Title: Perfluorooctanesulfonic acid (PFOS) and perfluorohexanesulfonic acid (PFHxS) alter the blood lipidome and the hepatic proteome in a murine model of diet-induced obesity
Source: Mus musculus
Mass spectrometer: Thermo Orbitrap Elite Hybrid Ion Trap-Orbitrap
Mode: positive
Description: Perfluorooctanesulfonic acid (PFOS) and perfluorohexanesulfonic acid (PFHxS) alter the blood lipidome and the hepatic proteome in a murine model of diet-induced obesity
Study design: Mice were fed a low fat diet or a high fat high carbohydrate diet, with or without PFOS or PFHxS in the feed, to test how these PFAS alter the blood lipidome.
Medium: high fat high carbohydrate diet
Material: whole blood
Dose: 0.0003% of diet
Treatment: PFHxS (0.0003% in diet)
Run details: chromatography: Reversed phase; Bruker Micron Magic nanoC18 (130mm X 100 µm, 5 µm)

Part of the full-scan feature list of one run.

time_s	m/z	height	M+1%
601	866.801	8.5e2	-
601	760.822	7.6e2	-
601	872.818	7.6e2	-
602	392.288	1.7e3	-
602	1072.309	1.1e3	84
602	850.251	9.3e2	-
606	436.870	1.2e3	-
606	544.894	9.0e2	-
606	754.805	7.8e2	-
608	356.073	3.6e3	-
610	527.069	1.4e3	-
610	401.984	6.7e2	-
611	492.052	7.9e2	-
616	454.867	3.0e3	-
616	443.141	9.2e2	-
616	521.118	8.7e2	-
619	430.888	1.0e4	13
619	428.891	5.7e3	12
619	434.882	3.7e3	-
619	450.873	1.8e3	-
619	456.864	1.2e3	-
619	466.140	7.6e2	-
620	475.003	9.5e2	-
620	602.088	7.2e2	-
623	452.870	4.0e3	-
623	436.879	1.2e3	-
624	450.113	6.4e2	-
626	469.106	7.7e2	-
633	464.150	7.4e2	-
634	815.214	1.3e3	-
635	687.201	1.1e3	-
635	374.102	9.9e2	-
635	350.987	7.4e2	-
635	889.234	7.3e2	-
635	509.874	7.0e2	-
638	465.143	1.5e3	-
638	469.329	1.1e3	-
638	395.080	1.0e3	-
638	431.892	9.6e2	-
638	374.080	7.3e2	-
641	601.087	1.3e3	-
641	637.093	7.3e2	-
643	430.853	7.2e2	-
645	550.217	1.2e3	-
645	616.140	1.2e3	-
645	508.084	8.6e2	-
646	597.133	7.6e2	62
649	418.033	9.5e2	-
651	481.154	6.6e2	-
660	624.236	1.1e3	-
662	452.870	3.0e3	-
662	450.873	1.5e3	-
665	614.179	9.6e2	-
669	754.805	6.9e2	-
671	442.301	6.5e2	-
675	481.154	7.3e2	-
677	522.113	1.2e3	-
677	469.081	1.0e3	-
677	352.055	7.1e2	-
679	353.057	7.1e2	-
682	394.083	1.4e3	-
682	793.798	6.9e2	-
684	459.172	1.0e3	-
687	617.137	8.0e2	-
689	566.071	7.2e2	-
696	419.316	1.0e3	-
696	655.122	6.5e2	-
698	430.888	1.1e4	-
698	434.882	3.7e3	-
698	452.870	3.7e3	-
698	450.873	1.9e3	-
698	456.864	1.2e3	-
698	433.889	8.4e2	-
698	582.103	8.3e2	-
702	534.191	7.1e2	-
703	431.892	8.1e2	-
705	432.885	6.8e3	-
705	428.891	4.2e3	-
705	454.867	2.8e3	-
705	436.879	9.5e2	-
707	356.073	3.3e3	-
710	815.214	1.3e3	-
712	361.032	7.0e2	-
715	760.219	8.7e2	-
718	793.797	7.1e2	-
718	481.834	6.6e2	-
720	618.830	9.7e2	-
720	376.899	7.1e2	-
720	379.916	6.8e2	-
729	872.818	8.7e2	-
732	923.755	7.3e2	-
737	689.158	8.3e2	-
737	844.795	6.7e2	-
743	708.820	8.5e2	-
745	816.214	9.1e2	57
745	363.070	6.7e2	-
757	434.882	2.8e3	-
757	431.892	9.9e2	-
757	436.879	8.1e2	-
757	724.830	6.4e2	-
760	670.151	6.9e2	-
766	508.083	7.0e2	-
766	1002.776	6.8e2	-
768	372.319	8.4e2	-
771	452.870	2.3e3	-
771	454.867	1.9e3	-
771	456.865	1.2e3	-
771	838.778	6.6e2	-
773	393.297	7.5e3	23
773	414.270	3.8e3	-
773	392.288	1.6e3	-
774	361.032	8.6e2	-
774	597.152	6.7e2	-
774	464.150	6.5e2	-
776	1104.771	8.4e2	-
779	358.070	1.0e3	-
785	371.316	3.2e3	-
787	392.288	1.5e3	-
792	433.889	6.8e2	-
797	450.114	6.8e2	-
806	369.122	1.2e3	-
807	754.805	6.4e2	-
810	356.073	2.8e3	-
812	430.888	9.1e3	-
812	428.891	3.6e3	-
812	452.870	2.3e3	-
812	450.873	1.1e3	-
816	709.824	7.2e2	-
818	392.288	1.6e3	-
836	521.848	8.9e2	-
843	655.122	7.3e2	-
845	572.845	9.8e2	42
845	481.834	6.8e2	-
845	754.805	6.8e2	-
853	481.154	6.9e2	-
853	838.778	6.6e2	-
855	760.822	6.5e2	-
861	597.152	7.4e2	-
867	356.073	3.0e3	-
867	1110.788	6.7e2	-
871	1189.749	7.7e2	-
872	430.888	9.8e3	-
872	432.885	7.5e3	9
872	428.891	5.2e3	11
872	452.870	3.4e3	-
872	450.873	1.6e3	-
872	456.864	1.2e3	-
875	375.095	8.7e2	-
875	816.844	6.9e2	-
875	712.917	6.4e2	-
878	600.868	8.6e2	-
880	407.096	9.6e2	-
881	454.867	2.6e3	-
881	418.033	1.1e3	-
881	448.099	7.1e2	-
885	372.319	7.6e2	-
888	1104.771	8.2e2	-
888	374.080	7.5e2	-
896	655.122	7.1e2	-
896	469.106	7.0e2	-
899	454.867	2.3e3	-
899	374.102	7.1e2	-
899	573.849	6.8e2	-
900	962.779	6.4e2	-
902	1002.776	7.3e2	-
911	680.869	7.5e2	-
914	889.233	7.0e2	-
920	697.850	6.4e2	-
923	392.288	1.4e3	-
925	974.813	1.2e3	-
926	450.873	1.4e3	-
926	464.151	6.7e2	-
928	428.891	5.7e3	-
928	434.882	3.9e3	-
928	452.870	2.2e3	-
928	454.867	1.9e3	-
928	436.880	1.0e3	-
928	433.889	7.6e2	-
929	1110.788	7.0e2	-
933	544.894	9.1e2	-
936	469.329	9.4e2	-
936	582.103	9.0e2	-
938	391.173	6.9e2	-
943	968.796	1.5e3	-
952	436.870	7.5e2	-
952	492.052	7.0e2	-
954	1059.791	1.1e3	-
958	430.888	1.3e4	10
958	428.891	6.1e3	-
958	434.882	3.8e3	-
958	456.864	1.6e3	-
958	436.879	1.0e3	-
959	452.870	2.8e3	-
959	454.867	2.4e3	-
959	450.873	1.9e3	-
959	419.316	1.3e3	-
960	362.025	1.2e3	-
960	670.174	9.6e2	-
966	394.301	1.5e3	-
967	356.073	2.9e3	-
